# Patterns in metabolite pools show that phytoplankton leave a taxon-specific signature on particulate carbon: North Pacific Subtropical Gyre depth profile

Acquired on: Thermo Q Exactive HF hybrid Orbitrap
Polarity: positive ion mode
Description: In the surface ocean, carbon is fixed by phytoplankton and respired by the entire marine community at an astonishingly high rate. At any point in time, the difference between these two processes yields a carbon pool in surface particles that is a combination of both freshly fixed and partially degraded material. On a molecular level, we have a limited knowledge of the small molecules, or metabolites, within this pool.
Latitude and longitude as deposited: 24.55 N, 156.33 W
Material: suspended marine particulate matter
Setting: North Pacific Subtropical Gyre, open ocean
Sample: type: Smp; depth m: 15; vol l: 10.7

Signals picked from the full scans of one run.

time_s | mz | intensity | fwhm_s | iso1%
17 | 128.118 | 5.3e5 | 2 | -
17 | 114.067 | 4.7e5 | 15 | -
17 | 167.129 | 2.2e5 | 29 | -
17 | 144.077 | 1.3e5 | 29 | -
17 | 96.081 | 1.2e5 | 30 | -
17 | 188.103 | 1.0e5 | 29 | -
17 | 141.114 | 6.4e4 | 29 | -
17 | 144.138 | 5.3e4 | 27 | -
17 | 97.077 | 5.5e5 | 30 | -
17 | 130.098 | 1.6e5 | 26 | -
17 | 111.117 | 1.3e5 | 26 | -
17 | 213.983 | 4.8e4 | 23 | -
18 | 131.045 | 8.7e4 | 29 | -
18 | 158.093 | 1.9e5 | 29 | -
18 | 145.097 | 1.5e5 | 29 | -
18 | 130.134 | 1.1e5 | 24 | -
18 | 167.107 | 8.5e4 | 27 | -
18 | 209.154 | 5.7e4 | 26 | -
18 | 161.092 | 5.5e4 | 29 | -
18 | 109.522 | 4.8e4 | 23 | -
18 | 155.991 | 4.5e4 | 25 | -
18 | 165.114 | 1.6e5 | 30 | -
18 | 112.095 | 9.3e4 | 29 | -
18 | 139.982 | 5.8e4 | 29 | -
19 | 115.039 | 5.7e5 | 2 | -
19 | 110.061 | 5.6e5 | 1 | -
19 | 116.071 | 5.6e5 | 29 | -
19 | 145.050 | 5.1e5 | 2 | -
19 | 126.055 | 4.8e5 | 1 | -
19 | 102.055 | 4.6e5 | 30 | -
19 | 230.085 | 4.2e5 | 3 | 9
19 | 98.061 | 3.2e5 | 20 | -
19 | 96.045 | 3.2e5 | 1 | -
19 | 97.029 | 2.9e5 | 1 | -
19 | 112.076 | 2.5e5 | 2 | -
19 | 123.056 | 2.4e5 | 21 | -
19 | 141.055 | 2.3e5 | 1 | -
19 | 112.040 | 2.2e5 | 1 | -
19 | 128.107 | 1.9e5 | 30 | -
19 | 195.123 | 1.8e5 | 16 | -
19 | 128.071 | 1.7e5 | 1 | -
19 | 114.055 | 1.6e5 | 30 | -
19 | 139.076 | 1.4e5 | 28 | -
19 | 125.060 | 1.3e5 | 18 | -
19 | 141.066 | 1.3e5 | 29 | -
19 | 143.070 | 1.2e5 | 2 | -
19 | 144.066 | 1.1e5 | 2 | -
19 | 153.055 | 9.1e4 | 1 | -
19 | 90.526 | 9.0e4 | 20 | -
19 | 118.087 | 8.5e4 | 29 | -
19 | 124.076 | 8.5e4 | 2 | -
19 | 139.087 | 8.5e4 | 16 | -
19 | 142.086 | 8.1e4 | 2 | -
19 | 163.076 | 7.9e4 | 27 | -
19 | 157.086 | 7.6e4 | 27 | -
19 | 153.066 | 7.5e4 | 3 | -
19 | 177.055 | 7.4e4 | 12 | -
19 | 137.071 | 7.3e4 | 4 | -
19 | 169.097 | 7.3e4 | 2 | -
19 | 108.045 | 7.0e4 | 17 | -
19 | 144.102 | 7.0e4 | 5 | -
19 | 151.076 | 5.5e4 | 27 | -
19 | 135.044 | 5.3e4 | 21 | -
19 | 131.071 | 5.0e4 | 15 | -
19 | 167.070 | 4.9e4 | 13 | -
19 | 102.536 | 4.6e4 | 12 | -
19 | 181.086 | 4.4e4 | 26 | -
19 | 165.091 | 4.4e4 | 29 | -
20 | 98.513 | 5.4e5 | 27 | -
20 | 128.118 | 5.4e5 | 16 | -
20 | 100.087 | 3.7e5 | 29 | -
20 | 115.051 | 3.4e5 | 30 | -
20 | 115.087 | 2.7e5 | 29 | -
20 | 199.988 | 1.9e5 | 23 | -
20 | 143.082 | 1.8e5 | 29 | -
20 | 157.097 | 1.0e5 | 29 | -
20 | 110.522 | 8.8e4 | 6 | -
20 | 168.077 | 8.6e4 | 29 | -
20 | 132.077 | 5.9e4 | 29 | -
20 | 153.993 | 5.3e4 | 24 | -
20 | 114.067 | 4.9e5 | 16 | -
20 | 99.092 | 2.6e5 | 29 | -
20 | 158.154 | 2.5e5 | 26 | -
20 | 169.145 | 1.3e5 | 29 | -
20 | 137.988 | 5.4e4 | 23 | -
20 | 132.113 | 4.5e4 | 27 | -
20 | 96.069 | 4.3e4 | 31 | -
20 | 190.119 | 4.3e4 | 28 | -
20 | 181.109 | 1.1e5 | 30 | -
20 | 152.995 | 1.1e5 | 26 | -
21 | 169.978 | 1.3e5 | 23 | -
21 | 110.522 | 9.9e4 | 3 | -
22 | 116.082 | 2.0e5 | 29 | -
22 | 135.077 | 1.3e5 | 30 | -
22 | 99.075 | 4.3e4 | 29 | -
22 | 119.082 | 6.0e5 | 29 | -
22 | 142.098 | 5.9e5 | 29 | -
22 | 139.098 | 2.5e5 | 29 | -
22 | 170.093 | 2.2e5 | 29 | -
22 | 183.124 | 1.3e5 | 29 | -
22 | 146.093 | 8.2e4 | 29 | -
22 | 159.077 | 7.8e4 | 29 | -
22 | 174.088 | 7.7e4 | 30 | -
22 | 161.056 | 6.0e4 | 29 | -
22 | 199.119 | 5.6e4 | 29 | -
22 | 98.097 | 4.9e4 | 29 | -
22 | 185.104 | 4.6e4 | 29 | -
22 | 117.066 | 5.0e5 | 29 | -
22 | 133.097 | 2.5e5 | 29 | -
22 | 172.108 | 2.4e5 | 29 | -
22 | 216.096 | 1.9e5 | 16 | -
22 | 196.048 | 1.4e5 | 22 | -
22 | 186.185 | 1.2e5 | 31 | -
22 | 174.124 | 8.1e4 | 29 | -
23 | 176.554 | 1.5e5 | 21 | -
23 | 116.017 | 6.9e4 | 27 | -
23 | 181.122 | 5.4e4 | 26 | -
23 | 294.000 | 5.2e4 | 22 | -
23 | 132.085 | 1.4e5 | 29 | -
23 | 171.102 | 4.6e4 | 4 | -
23 | 145.061 | 1.6e5 | 29 | -
23 | 160.108 | 1.0e5 | 29 | -
23 | 278.027 | 8.9e4 | 20 | -
23 | 91.051 | 8.1e4 | 29 | -
23 | 213.185 | 5.0e4 | 25 | -
24 | 249.185 | 9.6e4 | 26 | -
24 | 217.107 | 4.7e4 | 26 | -
24 | 119.069 | 2.8e5 | 31 | -
24 | 216.095 | 1.8e5 | 11 | -
24 | 339.069 | 5.3e4 | 19 | -
25 | 143.997 | 3.6e5 | 25 | -
25 | 107.071 | 3.2e5 | 26 | -
25 | 141.047 | 3.0e5 | 1 | -
25 | 99.045 | 3.0e5 | 1 | -
25 | 104.071 | 2.4e5 | 29 | -
25 | 109.029 | 2.4e5 | 2 | -
25 | 231.116 | 2.1e5 | 1 | -
25 | 129.055 | 1.6e5 | 1 | -
25 | 126.055 | 1.5e5 | 1 | -
25 | 90.056 | 1.4e5 | 29 | -
25 | 151.035 | 1.3e5 | 2 | -
25 | 115.039 | 1.3e5 | 2 | -
25 | 132.066 | 1.2e5 | 29 | -
25 | 159.011 | 1.1e5 | 16 | -
25 | 113.024 | 9.5e4 | 2 | -
25 | 259.148 | 8.4e4 | 2 | -
25 | 208.191 | 7.2e4 | 16 | -
25 | 200.038 | 6.4e4 | 4 | -
25 | 273.127 | 5.3e4 | 3 | -
25 | 200.147 | 4.3e4 | 27 | -
25 | 169.086 | 5.6e4 | 27 | -
25 | 197.154 | 5.3e4 | 28 | -
25 | 176.103 | 5.0e4 | 29 | -
26 | 143.040 | 2.5e5 | 2 | -
26 | 120.024 | 2.1e5 | 2 | -
26 | 158.003 | 1.3e5 | 2 | -
26 | 130.008 | 8.7e4 | 2 | -
26 | 148.019 | 5.4e4 | 1 | -
27 | 148.061 | 5.0e4 | 29 | -
28 | 133.061 | 1.6e5 | 29 | -
28 | 152.017 | 4.4e4 | 29 | -
28 | 255.011 | 4.4e4 | 27 | -
28 | 216.096 | 1.9e5 | 9 | -
28 | 156.077 | 1.8e5 | 30 | -
28 | 102.075 | 8.5e4 | 29 | -
28 | 116.002 | 5.4e4 | 19 | -
28 | 177.087 | 4.9e4 | 29 | -
29 | 118.050 | 1.4e5 | 29 | -
29 | 110.522 | 6.3e4 | 3 | -
29 | 170.129 | 5.8e4 | 29 | -
29 | 104.035 | 7.9e4 | 31 | -
30 | 248.051 | 7.1e4 | 30 | -
30 | 241.216 | 4.5e4 | 23 | -
31 | 97.992 | 5.2e5 | 23 | -
31 | 125.987 | 4.7e5 | 27 | -
31 | 139.018 | 2.3e5 | 21 | -
31 | 134.045 | 1.5e5 | 29 | -
31 | 111.040 | 7.3e4 | 19 | -
31 | 211.003 | 6.0e4 | 23 | -
31 | 175.072 | 5.9e4 | 29 | -
31 | 171.102 | 4.3e4 | 5 | -
31 | 102.034 | 4.0e5 | 20 | -
31 | 188.062 | 1.9e5 | 21 | -
31 | 115.095 | 5.5e4 | 24 | -
31 | 227.201 | 4.6e4 | 24 | -
32 | 122.547 | 4.7e4 | 18 | -
32 | 110.522 | 6.5e4 | 1 | -
32 | 195.088 | 1.3e5 | 22 | -
34 | 159.113 | 6.2e4 | 29 | -
34 | 120.066 | 4.8e4 | 30 | -
34 | 184.030 | 7.3e4 | 2 | -
35 | 195.025 | 4.7e5 | 1 | -
35 | 141.007 | 4.1e5 | 2 | -
35 | 194.041 | 4.0e5 | 1 | -
35 | 150.028 | 2.7e5 | 1 | -
35 | 182.033 | 2.5e5 | 2 | -
35 | 159.017 | 2.4e5 | 2 | -
35 | 166.046 | 2.3e5 | 1 | -
35 | 316.455 | 6.2e5 | 1 | -
35 | 180.062 | 3.3e5 | 2 | -
